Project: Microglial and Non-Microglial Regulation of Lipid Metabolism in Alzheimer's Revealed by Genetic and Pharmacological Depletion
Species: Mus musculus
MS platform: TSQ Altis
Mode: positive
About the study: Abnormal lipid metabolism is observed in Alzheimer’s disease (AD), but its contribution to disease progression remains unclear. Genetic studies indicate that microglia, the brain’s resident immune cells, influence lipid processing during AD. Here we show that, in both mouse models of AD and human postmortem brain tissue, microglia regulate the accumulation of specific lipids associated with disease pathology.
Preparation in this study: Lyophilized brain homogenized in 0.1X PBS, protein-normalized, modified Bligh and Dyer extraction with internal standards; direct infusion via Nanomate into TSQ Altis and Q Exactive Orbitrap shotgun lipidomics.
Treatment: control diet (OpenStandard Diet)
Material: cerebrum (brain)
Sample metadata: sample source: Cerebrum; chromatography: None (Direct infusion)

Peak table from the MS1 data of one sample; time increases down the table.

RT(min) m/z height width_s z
0.06 581.9 1.4e5 7 -
0.09 712.0 4.4e4 10 -
0.10 671.7 4.9e4 5 -
0.11 671.0 5.8e4 7 -
0.12 572.4 5.7e5 4 -
0.12 542.0 2.5e5 10 -
0.14 527.9 1.7e5 4 -
0.14 777.8 2.2e4 7 -
0.15 542.6 5.3e5 10 -
0.15 581.6 1.2e5 7 -
0.15 553.0 4.8e4 10 -
0.16 513.7 8.1e5 9 -
0.16 655.1 8.6e4 12 -
0.16 667.1 7.1e4 10 -
0.16 494.7 6.0e4 10 -
0.16 747.3 5.0e4 4 -
0.16 644.8 3.5e4 4 -
0.17 619.6 1.6e5 7 -
0.17 668.0 7.8e4 11 -
0.17 679.1 5.7e4 4 -
0.17 704.7 5.3e4 6 -
0.19 576.7 7.2e5 7 -
0.19 693.0 7.9e4 4 -
0.19 693.7 6.4e4 4 -
0.19 496.6 5.0e4 7 -
0.20 506.1 9.1e4 6 -
0.20 536.7 8.0e4 5 -
0.20 512.6 5.9e4 4 -
0.21 491.8 1.1e5 8 -
0.21 490.8 9.1e4 7 -
0.21 798.2 3.9e4 5 -
0.22 648.0 9.9e4 7 -
0.22 625.7 9.4e4 8 -
0.23 638.2 8.4e4 8 -
0.23 797.2 3.4e4 13 -
0.25 494.0 7.7e4 11 -
0.26 541.1 2.1e5 3 -
